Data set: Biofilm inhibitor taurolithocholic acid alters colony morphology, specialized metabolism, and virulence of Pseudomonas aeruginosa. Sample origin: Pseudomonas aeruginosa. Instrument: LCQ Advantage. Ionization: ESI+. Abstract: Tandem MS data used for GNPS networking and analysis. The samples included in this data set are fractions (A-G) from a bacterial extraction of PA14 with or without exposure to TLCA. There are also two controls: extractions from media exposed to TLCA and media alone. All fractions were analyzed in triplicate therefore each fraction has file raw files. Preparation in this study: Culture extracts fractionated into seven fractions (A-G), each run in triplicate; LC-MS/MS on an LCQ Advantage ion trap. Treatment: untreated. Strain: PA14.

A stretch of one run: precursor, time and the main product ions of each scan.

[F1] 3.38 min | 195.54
strong (>30%): 163.58 181.41 180.75 162.58
medium (5-30%): 176.83 166.92 180.04 139.97 120.01 131.93 174.94
weak (<5%): 195.81

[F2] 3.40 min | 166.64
strong (>30%): 148.65 134.57 152.54
medium (5-30%): 147.97 104.76 138.40 120.95 151.32 149.79 130.70 108.50 98.78 137.06 106.76 166.82

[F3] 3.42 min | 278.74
strong (>30%): 204.39
medium (5-30%): 148.86 243.30 222.42 252.51 246.64
weak (<5%): 203.59 250.09 232.71 86.74

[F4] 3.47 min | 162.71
strong (>30%): 106.67 118.66 130.62 163.00 131.48 129.60 144.87
medium (5-30%): 88.53 147.69 136.49 148.56 149.60 58.75 144.16 104.64 100.36 116.85
weak (<5%): 98.94

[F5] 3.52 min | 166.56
strong (>30%): 104.80 152.54 138.87 148.97 151.70 134.62 82.87
medium (5-30%): 120.96 122.64 133.56 148.24 66.61 108.92 130.63 132.71 150.72
weak (<5%): 119.96

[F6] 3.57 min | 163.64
strong (>30%): 131.60 149.51 133.46 106.71 148.57 116.48 130.66
medium (5-30%): 144.80 88.45 161.99 150.76 100.67 137.83 118.52 105.83 135.48 78.99 128.87 89.62
weak (<5%): 147.93

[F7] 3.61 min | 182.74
strong (>30%): 154.71
medium (5-30%): 126.64 182.89 164.78 167.60
weak (<5%): 136.77 120.59 80.81 122.86 104.92 163.81 166.99

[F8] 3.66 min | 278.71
strong (>30%): 204.43 148.87
medium (5-30%): 200.62 180.39
weak (<5%): 263.59 264.63 216.70 268.86 249.41 202.65 222.60 276.99 260.44

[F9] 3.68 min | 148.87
strong (>30%): 116.56 134.52 148.78 120.51
medium (5-30%): 130.92 131.80 82.71 107.63 104.76 58.77 72.59

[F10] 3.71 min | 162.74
strong (>30%): 106.60 118.65 162.93 148.58 144.83 147.61 131.46
medium (5-30%): 130.01 56.61 134.54 116.97 130.75 154.53 152.53 149.63 104.94 121.05 85.98
weak (<5%): 101.01 88.54 82.55 126.65

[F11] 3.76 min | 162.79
strong (>30%): 162.80 106.68 118.64 130.69 148.55
medium (5-30%): 133.78 144.86 104.82 107.46 134.73
weak (<5%): 117.56 136.51

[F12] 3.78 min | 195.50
strong (>30%): 162.66 163.60 181.33 176.87
medium (5-30%): 180.64 168.03 148.49 120.75
weak (<5%): 183.81 177.74

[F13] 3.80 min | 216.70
strong (>30%): 198.54 110.42
medium (5-30%): 216.84 201.96 129.00 184.90 127.74 197.14

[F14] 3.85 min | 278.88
strong (>30%): 204.56 148.83
medium (5-30%): 203.39 222.82 166.49 112.16 260.72 202.54 278.98 201.53 205.72
weak (<5%): 144.92 264.56 234.29

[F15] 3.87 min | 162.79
strong (>30%): 130.72 162.71 148.57 118.72 116.76 144.71 136.17 104.65 106.74
medium (5-30%): 100.50 145.82 147.73 99.70 105.88 131.67
weak (<5%): 134.70 149.20

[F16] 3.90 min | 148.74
strong (>30%): 116.56 148.85 134.51
medium (5-30%): 133.27 142.05 129.73 122.18 121.02
weak (<5%): 138.40 107.02 130.55

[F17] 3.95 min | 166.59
strong (>30%): 152.50 134.63 166.67
medium (5-30%): 104.64 148.82 150.65 138.67 120.78 140.62
weak (<5%): 122.63 98.90 119.65

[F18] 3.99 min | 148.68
strong (>30%): 116.50
medium (5-30%): 134.28 138.46 148.81 130.41 120.78 131.04
weak (<5%): 92.47

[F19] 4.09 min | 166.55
strong (>30%): 148.72 152.82 151.58 110.80 104.82 147.64 138.64 134.72
medium (5-30%): 133.56 150.61 120.82 131.96 143.59 103.93 79.10
weak (<5%): 154.47 124.84

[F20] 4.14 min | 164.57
strong (>30%): 132.66 149.61 150.67 133.50
medium (5-30%): 131.70 120.72 89.52 105.03 119.43 146.95 134.73 135.75
weak (<5%): 117.92 145.55 107.79 88.57 100.89 106.44

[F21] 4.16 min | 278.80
strong (>30%): 204.53 148.88
medium (5-30%): 260.41 166.55 259.60 248.82 215.23
weak (<5%): 253.61 222.86 199.35 263.72 251.11 250.39 202.66 181.96

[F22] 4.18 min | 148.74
strong (>30%): 116.58 148.75 134.42
medium (5-30%): 130.67 129.71 133.21 104.98 101.78 58.53 120.84 62.77
weak (<5%): 138.64 102.79 106.37

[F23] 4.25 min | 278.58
strong (>30%): 204.48 148.83
medium (5-30%): 234.67 166.42 278.72 203.07 237.13
weak (<5%): 222.63 172.67 218.74 260.96 267.63 201.18 232.05

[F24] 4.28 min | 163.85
strong (>30%): 133.67 131.65 149.63 163.69 106.64
medium (5-30%): 134.53 148.16 119.51 117.38 148.76 144.35 136.69
weak (<5%): 71.81 107.72 73.52 120.67

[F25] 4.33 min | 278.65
strong (>30%): 148.93 204.47 260.72
medium (5-30%): 162.60 263.63 268.37 166.54 228.88 264.40 222.55 178.48 203.40 250.80 149.79 233.98
weak (<5%): 248.62 214.90

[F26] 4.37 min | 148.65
strong (>30%): 116.59 148.93 134.40 130.88 120.78
medium (5-30%): 138.60 102.40 129.83 72.84 92.44 110.30

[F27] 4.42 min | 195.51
strong (>30%): 162.62 163.57 181.42
medium (5-30%): 176.80 180.49 149.02 149.68 179.01 72.26 134.79 193.54 195.70 165.26
weak (<5%): 138.67 183.82

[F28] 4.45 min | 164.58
strong (>30%): 132.70 150.39 149.53 133.64
medium (5-30%): 120.64 164.66 131.59 134.79 105.62 104.82 117.55 92.65
weak (<5%): 89.77 138.63

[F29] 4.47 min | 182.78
strong (>30%): 154.69
medium (5-30%): 164.79 172.38 182.70
weak (<5%): 167.48 126.62 104.75 154.04

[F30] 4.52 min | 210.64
strong (>30%): 148.91 210.62 192.66
medium (5-30%): 122.79 108.88 163.87 182.84 138.76 190.82 195.55 174.67 177.61 96.80 154.78 140.88 63.44
weak (<5%): 178.47 191.75
